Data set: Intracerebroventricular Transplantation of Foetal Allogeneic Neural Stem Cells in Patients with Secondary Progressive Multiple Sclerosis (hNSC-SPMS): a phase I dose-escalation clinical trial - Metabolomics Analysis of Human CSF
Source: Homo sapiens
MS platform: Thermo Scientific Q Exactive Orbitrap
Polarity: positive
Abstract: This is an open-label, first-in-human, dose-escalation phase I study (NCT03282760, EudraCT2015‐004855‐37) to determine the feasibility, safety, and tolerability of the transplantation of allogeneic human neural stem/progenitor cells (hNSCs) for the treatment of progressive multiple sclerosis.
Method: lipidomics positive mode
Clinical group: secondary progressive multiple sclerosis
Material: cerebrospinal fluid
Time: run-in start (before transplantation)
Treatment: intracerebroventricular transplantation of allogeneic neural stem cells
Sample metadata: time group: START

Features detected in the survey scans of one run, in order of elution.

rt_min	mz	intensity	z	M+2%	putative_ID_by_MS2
2.15	149.0232	1.1e6	-	-
2.15	256.2631	1.0e6	1	-
2.15	614.1429	6.8e5	1	39
2.15	336.3259	5.4e5	-	-	C22H42NO+
2.15	354.3359	4.8e5	1	-
2.17	371.1008	2.5e8	1	18
2.17	554.1754	1.9e8	1	35
2.17	537.1490	4.2e7	1	30
2.17	355.0694	3.8e7	1	16
2.17	519.1385	2.1e7	1	29
2.17	595.2017	1.4e7	1	32
2.17	559.1309	1.2e7	1	31
2.17	568.1910	8.1e6	1	32
2.17	415.1269	5.0e6	1	16
2.17	315.0926	4.6e6	-	-
2.17	375.0934	3.0e6	1	-
2.17	575.1046	3.0e6	1	34
2.17	503.1071	2.4e6	1	26
2.17	582.2066	2.2e6	1	27
2.17	224.0669	1.1e6	-	-
2.17	316.0921	8.9e5	-	-
2.17	147.0657	6.2e5	-	-
2.17	317.0891	6.0e5	1	-
2.17	359.0624	4.8e5	-	-
2.17	341.0529	4.2e5	1	31
2.17	581.1145	4.1e5	1	22
2.17	371.3009	3.6e5	1	-
2.17	125.1000	3.2e5	-	-
2.17	536.1657	2.9e5	-	-
2.19	313.2732	7.8e5	1	-
2.19	583.1542	4.1e5	-	-
2.19	525.0944	3.7e5	1	-
2.19	579.1028	3.0e5	-	-
2.21	282.2789	4.4e6	1	2
2.21	632.1705	1.7e6	-	-
2.21	353.2661	1.1e6	1	-
2.21	523.0972	9.4e5	-	-
2.21	618.1008	8.1e5	1	38
2.21	635.1270	7.5e5	1	-
2.21	524.0971	5.2e5	-	-
2.21	331.2836	3.7e5	1	-
2.25	702.2126	1.9e7	1	47
2.25	743.2390	4.4e6	1	47
2.25	707.1678	8.1e5	-	-
2.27	505.0860	3.2e5	1	-
2.29	494.1725	6.0e6	1	25
2.29	338.3414	2.8e6	1	-
2.29	477.1461	2.4e6	1	25
2.29	237.0790	1.5e6	-	-
2.29	540.1237	8.2e5	1	32
2.29	499.1281	5.8e5	1	25
2.29	535.1995	2.9e5	-	-
2.33	463.1301	3.0e7	1	24
2.33	480.1568	2.8e7	1	26
2.33	505.1771	7.4e6	1	23
2.33	429.0884	5.7e6	1	22
2.33	485.1121	5.1e6	1	25
2.33	415.0362	2.7e6	1	19
2.33	523.1879	1.4e6	1	25
2.33	507.0946	1.0e6	1	23
2.33	359.0281	8.8e5	1	-
2.33	489.1458	7.8e5	1	23
2.33	501.0859	7.7e5	1	32
2.33	547.2240	7.7e5	1	26
2.33	447.0993	7.1e5	1	21
2.33	484.1509	6.1e5	-	-
2.33	467.1240	6.0e5	1	-
2.33	341.0164	4.6e5	1	-
2.33	475.0943	4.5e5	1	24
2.33	487.1667	3.5e5	1	-
2.33	391.0904	3.2e5	1	16
2.35	642.2092	1.7e6	1	34
2.35	690.1396	1.5e6	1	46
2.35	545.1202	5.6e5	1	37
2.35	433.1376	5.1e5	1	-
2.35	486.1457	4.8e5	1	28
2.35	605.1776	2.9e5	1	41
2.37	628.1940	1.3e8	1	44
2.37	633.1492	5.8e6	1	39
2.37	611.1677	5.2e6	1	38
2.37	593.1572	3.5e6	1	37
2.37	649.1231	1.5e6	1	45
2.37	577.1256	4.9e5	1	43
2.37	655.1312	2.7e5	1	-
2.39	669.2202	1.5e7	1	40
2.39	656.2253	9.3e5	1	41
2.41	776.2312	1.8e6	1	54
2.41	817.2572	7.5e5	1	60
2.43	284.2945	7.6e5	1	-
2.46	310.3103	7.8e5	1	-
2.50	568.1914	1.0e7	1	34
2.50	609.2181	1.2e6	1	34
2.50	521.1360	9.9e5	-	-
2.50	614.1428	8.8e5	1	38
2.50	573.1469	3.2e5	1	27
2.52	630.1736	5.9e6	1	39
2.52	595.1364	1.2e6	1	35
2.52	635.1286	1.2e6	1	35
2.52	523.0975	8.7e5	1	-
2.52	583.1545	4.7e5	1	32
2.52	336.3260	3.4e5	1	-
2.54	391.2840	6.5e6	1	3
2.54	149.0233	1.5e6	1	-
2.54	279.1590	1.0e6	1	-
2.54	191.0703	7.3e5	1	-	C11H11O3+
2.54	209.0808	7.0e5	1	-
2.54	449.3373	5.5e5	1	-
2.54	167.0339	4.6e5	1	-
2.54	478.3891	3.5e5	1	-
2.54	655.1939	3.0e5	1	37
2.54	613.1465	2.9e5	-	-
2.56	702.2130	2.2e7	1	51
2.56	743.2392	7.1e6	1	51
2.56	413.2660	2.4e6	1	4
2.56	707.1679	1.4e6	1	49
2.56	690.1396	1.0e6	1	40
2.56	268.9983	6.4e5	-	-
2.56	667.1760	4.4e5	1	44
2.56	371.3156	4.2e5	1	-
2.56	723.1424	3.0e5	1	54
2.65	631.1940	3.0e5	-	-
2.67	338.3418	3.6e6	1	3
2.67	642.2104	2.2e6	1	38
2.67	683.2369	6.6e5	1	39
2.67	360.3238	3.2e5	1	-
2.69	776.2321	2.6e6	1	56
2.69	817.2585	1.9e6	1	59
2.78	762.1801	4.7e5	1	53
2.99	221.1236	2.8e5	-	-
3.06	200.0596	6.3e5	-	-
3.08	244.1393	9.0e5	1	14
3.08	345.1248	3.3e5	1	27
3.10	203.1130	1.5e6	1	14
3.10	219.0906	4.4e5	-	-
3.10	260.1172	3.1e5	-	-
3.15	263.1705	7.9e5	1	2
3.19	663.4539	3.2e5	1	13
3.23	202.0926	3.7e5	-	-
3.62	399.1779	3.2e5	1	-
3.78	256.2635	1.0e6	1	-	C16H34NO+
3.95	377.1960	3.3e5	1	-
4.17	394.2225	2.2e6	-	-	C21H28O6 [M+NH4]+
4.17	376.2119	1.9e6	1	-	Bisphenol A (2,3-dihydroxypropyl) glycidyl ether, C21H26O5 [M+NH4]+
4.17	284.2949	6.6e5	1	2
4.25	419.2428	3.6e5	-	-
4.32	191.1067	4.3e5	-	-
4.54	436.2695	8.6e5	-	-
4.54	197.2014	7.6e5	1	-	C12H25N2+
4.54	359.2048	3.9e5	-	-
4.56	484.2696	7.6e5	1	-	C28H38NO6+
4.56	418.2588	6.1e5	1	-	C24H36NO5+
4.56	478.3166	5.1e5	-	-
4.58	183.1857	5.5e5	-	-	C11H23N2+
4.58	466.2591	3.8e5	-	-	C28H36NO5+
4.58	155.1543	2.8e5	-	-
4.67	209.1173	1.5e6	-	-	C12H17O3+
4.69	358.2014	1.6e6	-	-	C21H28NO4+
4.71	395.2260	5.2e5	1	-
4.78	203.1130	2.5e6	1	15
4.78	184.0821	1.7e6	1	15
4.78	263.1705	1.3e6	1	13
4.78	200.0597	1.2e6	1	-
4.78	219.0906	1.1e6	1	6
4.78	244.1397	1.0e6	1	14
4.78	132.1385	6.1e5	1	-	C7H18NO+
4.78	260.1173	5.8e5	1	-
4.78	345.1249	5.4e5	1	26
4.78	279.1482	4.1e5	1	-
4.78	361.1023	3.7e5	-	-
4.78	219.0304	3.3e5	-	-
4.80	199.0015	9.1e5	1	38
4.80	139.9881	4.2e5	-	-
4.80	218.0326	4.0e5	-	-
4.80	199.9994	3.9e5	-	-
4.80	159.0191	3.4e5	-	-
